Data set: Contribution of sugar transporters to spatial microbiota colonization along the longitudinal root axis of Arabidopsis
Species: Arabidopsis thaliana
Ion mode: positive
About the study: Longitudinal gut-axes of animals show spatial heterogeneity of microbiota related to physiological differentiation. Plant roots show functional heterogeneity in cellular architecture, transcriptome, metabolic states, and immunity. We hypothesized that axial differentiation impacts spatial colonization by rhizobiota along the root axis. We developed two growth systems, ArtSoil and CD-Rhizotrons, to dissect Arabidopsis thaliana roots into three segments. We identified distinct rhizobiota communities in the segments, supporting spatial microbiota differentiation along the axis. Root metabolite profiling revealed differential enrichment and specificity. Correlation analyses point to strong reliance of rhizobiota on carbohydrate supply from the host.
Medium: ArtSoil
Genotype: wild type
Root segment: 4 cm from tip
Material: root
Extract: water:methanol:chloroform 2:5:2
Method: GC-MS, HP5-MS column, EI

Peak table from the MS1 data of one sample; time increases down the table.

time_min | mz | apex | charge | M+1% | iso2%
22.45 | 207.156 | 3.0e3 | - | - | -
22.46 | 328.029 | 3.0e3 | - | - | -
22.48 | 192.992 | 4.4e3 | - | - | -
22.48 | 255.012 | 3.2e3 | - | - | -
22.49 | 329.029 | 3.0e3 | - | - | -
22.49 | 191.087 | 2.6e3 | - | - | -
22.50 | 133.016 | 7.1e3 | - | - | -
22.50 | 218.099 | 2.5e3 | - | - | -
22.51 | 361.165 | 5.0e3 | 1 | 40 | 17
22.51 | 129.067 | 5.0e3 | - | - | -
22.51 | 191.088 | 3.0e3 | - | - | -
22.52 | 217.092 | 9.5e3 | - | - | -
22.52 | 129.063 | 4.7e3 | - | - | -
22.52 | 228.105 | 3.9e3 | - | - | -
22.53 | 328.026 | 3.2e3 | - | - | -
22.55 | 133.059 | 5.7e3 | - | - | -
22.55 | 119.084 | 4.3e3 | 1 | 17 | -
22.55 | 156.005 | 4.1e3 | 2 | 25 | -
22.55 | 327.024 | 9.5e3 | - | - | -
22.57 | 192.995 | 3.9e3 | - | - | -
22.58 | 269.039 | 2.6e3 | - | - | -
22.58 | 328.026 | 3.0e3 | - | - | -
22.60 | 133.016 | 7.2e3 | - | - | -
22.61 | 329.030 | 3.0e3 | 1 | 31 | -
22.63 | 169.066 | 5.0e3 | 1 | 18 | -
22.63 | 243.119 | 4.4e3 | 1 | 29 | -
22.63 | 218.098 | 4.1e3 | - | - | -
22.63 | 189.073 | 2.9e3 | - | - | -
22.63 | 361.163 | 1.6e4 | 1 | 32 | 20
22.63 | 156.065 | 8.5e3 | - | - | -
22.63 | 218.102 | 5.0e3 | - | - | -
22.63 | 131.039 | 4.7e3 | - | - | -
22.63 | 117.035 | 3.4e3 | - | - | -
22.63 | 319.153 | 2.5e3 | - | - | -
22.64 | 155.059 | 1.3e4 | - | - | -
22.64 | 130.064 | 1.2e4 | - | - | -
22.64 | 191.088 | 4.6e3 | - | - | -
22.64 | 192.992 | 4.3e3 | - | - | -
22.64 | 271.113 | 4.0e3 | 1 | 30 | 19
22.64 | 103.054 | 3.4e3 | - | - | -
22.64 | 157.067 | 3.1e3 | - | - | -
22.64 | 128.049 | 2.7e3 | - | - | -
22.64 | 129.065 | 6.1e3 | - | - | -
22.65 | 356.065 | 2.5e3 | - | - | -
22.71 | 195.052 | 2.4e3 | - | - | -
22.72 | 192.993 | 4.5e3 | - | - | -
22.73 | 129.070 | 3.1e3 | - | - | -
22.74 | 369.118 | 7.3e3 | 1 | 38 | 23
22.74 | 129.067 | 3.2e3 | - | - | -
22.75 | 503.103 | 1.7e4 | 1 | 51 | 37
22.75 | 295.100 | 1.2e4 | - | - | -
22.75 | 265.017 | 6.3e3 | - | - | -
22.75 | 400.986 | 6.0e3 | - | - | -
22.75 | 296.101 | 4.0e3 | - | - | -
22.75 | 207.157 | 3.6e3 | - | - | -
22.75 | 403.031 | 2.9e3 | - | - | -
22.75 | 279.069 | 2.7e3 | - | - | -
22.75 | 577.123 | 2.5e3 | 1 | 50 | 46
22.75 | 343.022 | 6.3e3 | - | - | -
22.75 | 118.998 | 3.4e3 | - | - | -
22.75 | 281.195 | 3.2e3 | - | - | -
22.75 | 399.004 | 3.1e3 | 1 | 38 | -
22.75 | 329.022 | 3.0e3 | - | - | -
22.75 | 147.172 | 3.0e3 | - | - | -
22.75 | 327.964 | 2.6e3 | - | - | -
22.75 | 191.086 | 2.5e3 | - | - | -
22.75 | 266.020 | 2.5e3 | - | - | -
22.75 | 401.984 | 2.4e3 | - | - | -
22.75 | 415.034 | 7.9e3 | 1 | 43 | 30
22.75 | 328.029 | 3.6e3 | - | - | -
22.75 | 299.067 | 2.9e3 | 1 | 27 | -
22.75 | 325.987 | 2.5e3 | - | - | -
22.78 | 69.069 | 3.4e3 | - | - | -
22.79 | 129.069 | 4.2e3 | - | - | -
22.79 | 269.036 | 2.7e3 | - | - | -
22.82 | 331.061 | 5.9e3 | - | - | -
22.82 | 406.079 | 3.0e3 | - | - | -
22.83 | 328.026 | 3.2e3 | - | - | -
22.83 | 255.017 | 3.0e3 | 1 | 25 | -
22.84 | 329.029 | 3.1e3 | - | - | -
22.84 | 218.099 | 2.6e3 | - | - | -
22.85 | 343.030 | 3.8e3 | - | - | -
22.87 | 470.390 | 4.3e3 | 1 | 40 | 15
22.87 | 192.992 | 4.8e3 | - | - | -
22.87 | 327.023 | 9.4e3 | - | - | -
22.90 | 269.037 | 2.6e3 | - | - | -
22.90 | 255.015 | 3.6e3 | - | - | -
22.91 | 328.030 | 3.2e3 | - | - | -
22.92 | 403.038 | 3.0e3 | - | - | -
22.92 | 297.130 | 8.0e3 | 1 | 27 | -
22.92 | 192.994 | 4.2e3 | - | - | -
22.94 | 133.015 | 7.3e3 | - | - | -
22.94 | 217.086 | 6.5e3 | - | - | -
22.94 | 133.016 | 6.5e3 | - | - | -
22.95 | 248.986 | 4.8e3 | - | - | -
22.95 | 328.022 | 3.2e3 | - | - | -
22.99 | 482.389 | 1.6e4 | 1 | 38 | 13
23.00 | 191.087 | 3.0e3 | - | - | -
23.00 | 129.066 | 2.7e3 | - | - | -
23.00 | 217.089 | 7.2e3 | - | - | -
23.01 | 346.084 | 3.4e3 | 1 | 38 | -
23.02 | 343.030 | 3.6e3 | - | - | -
23.04 | 328.026 | 3.0e3 | - | - | -
23.06 | 297.130 | 3.3e3 | - | - | -
23.07 | 343.028 | 3.9e3 | - | - | -
23.11 | 346.084 | 2.5e3 | - | - | -
23.12 | 328.028 | 3.3e3 | - | - | -
23.13 | 217.084 | 5.9e3 | - | - | -
23.13 | 343.034 | 3.2e3 | - | - | -
23.13 | 269.038 | 2.6e3 | - | - | -
23.14 | 176.985 | 3.4e3 | - | - | -
23.15 | 255.015 | 3.9e3 | - | - | -
23.15 | 343.029 | 3.8e3 | - | - | -
23.15 | 147.172 | 2.4e3 | - | - | -
23.16 | 254.016 | 6.1e3 | - | - | -
23.16 | 134.106 | 2.8e3 | - | - | -
23.16 | 199.145 | 2.8e3 | - | - | -
23.16 | 406.079 | 2.6e3 | - | - | -
23.16 | 340.307 | 2.6e3 | - | - | -
23.16 | 367.332 | 1.8e4 | 1 | 30 | 6
23.16 | 145.099 | 1.5e4 | - | - | -
23.16 | 147.109 | 1.4e4 | - | - | -
23.16 | 91.053 | 1.2e4 | - | - | -
23.16 | 135.114 | 7.4e3 | - | - | -
23.16 | 160.122 | 7.4e3 | - | - | -
23.16 | 457.381 | 6.7e3 | 1 | 44 | 13
23.16 | 120.091 | 6.5e3 | - | - | -
23.16 | 83.085 | 4.9e3 | - | - | -
23.16 | 217.190 | 4.4e3 | 1 | 25 | -
23.16 | 148.119 | 4.2e3 | - | - | -
23.16 | 157.099 | 4.1e3 | - | - | -
23.16 | 201.161 | 3.4e3 | 1 | 24 | -
23.16 | 259.239 | 3.3e3 | - | - | -
23.16 | 106.074 | 3.3e3 | - | - | -
23.16 | 189.161 | 3.3e3 | - | - | -
23.16 | 177.162 | 3.3e3 | 1 | 22 | -
23.16 | 132.090 | 2.9e3 | - | - | -
23.16 | 171.115 | 2.9e3 | - | - | -
23.16 | 247.239 | 2.8e3 | - | - | -
23.16 | 95.085 | 1.5e4 | 1 | 14 | -
23.16 | 105.068 | 1.4e4 | - | - | -
23.16 | 121.100 | 1.3e4 | - | - | -
23.16 | 81.069 | 1.3e4 | - | - | -
23.16 | 107.084 | 1.2e4 | - | - | -
23.16 | 119.084 | 1.2e4 | - | - | -
23.16 | 255.208 | 1.1e4 | 1 | 23 | -
23.16 | 159.114 | 1.0e4 | - | - | -
23.16 | 109.100 | 9.9e3 | 1 | 13 | -
23.16 | 342.324 | 9.8e3 | - | - | -
23.16 | 93.069 | 9.5e3 | - | - | -
23.16 | 133.099 | 9.2e3 | - | - | -
23.16 | 161.131 | 8.0e3 | - | - | -
23.16 | 67.054 | 7.5e3 | - | - | -
23.16 | 143.085 | 7.4e3 | - | - | -
23.16 | 163.146 | 7.2e3 | 1 | 15 | -
23.16 | 261.255 | 7.0e3 | 1 | 24 | -
23.16 | 149.130 | 6.6e3 | - | - | -
23.16 | 213.161 | 6.5e3 | - | - | -
23.16 | 69.069 | 6.4e3 | - | - | -
23.16 | 130.074 | 6.3e3 | - | - | -
23.16 | 71.085 | 5.2e3 | - | - | -
23.16 | 173.131 | 5.1e3 | - | - | -
23.16 | 203.177 | 5.0e3 | 1 | 19 | -
23.16 | 97.100 | 4.3e3 | 1 | 13 | -
23.16 | 155.086 | 4.3e3 | - | - | -
23.16 | 123.115 | 4.2e3 | - | - | -
23.16 | 146.105 | 4.2e3 | - | - | -
23.16 | 175.145 | 3.8e3 | - | - | -
23.16 | 111.115 | 3.1e3 | - | - | -
23.16 | 185.130 | 2.8e3 | - | - | -
23.16 | 108.090 | 2.5e3 | - | - | -
23.16 | 187.146 | 2.5e3 | - | - | -
23.17 | 131.082 | 9.4e3 | - | - | -
23.17 | 117.067 | 5.4e3 | - | - | -
23.17 | 341.315 | 3.1e3 | - | - | -
23.17 | 207.208 | 2.8e3 | - | - | -
23.17 | 85.100 | 2.7e3 | - | - | -
23.17 | 233.223 | 2.6e3 | 1 | 25 | -
23.17 | 115.053 | 2.6e3 | - | - | -
23.17 | 315.300 | 2.5e3 | - | - | -
23.17 | 346.083 | 3.1e3 | 1 | 38 | -
23.18 | 192.991 | 4.2e3 | - | - | -
23.18 | 328.031 | 3.1e3 | - | - | -
23.18 | 269.040 | 2.6e3 | - | - | -
23.19 | 217.098 | 1.6e4 | - | - | -
23.19 | 257.108 | 1.4e4 | - | - | -
23.19 | 232.112 | 1.1e4 | - | - | -
23.19 | 361.165 | 9.7e3 | - | - | -
23.19 | 159.067 | 8.5e3 | - | - | -
23.19 | 243.101 | 7.7e3 | 1 | 26 | 15
23.19 | 218.103 | 4.2e3 | - | - | -
23.19 | 117.034 | 2.8e3 | - | - | -
23.19 | 204.098 | 5.8e3 | - | - | -
23.19 | 169.067 | 3.9e3 | - | - | -
23.19 | 362.163 | 3.8e3 | - | - | -
23.19 | 271.116 | 2.8e3 | - | - | -
23.20 | 191.088 | 4.4e3 | - | - | -
23.20 | 131.035 | 4.3e3 | - | - | -
23.20 | 343.034 | 3.8e3 | - | - | -
23.21 | 192.994 | 4.4e3 | - | - | -
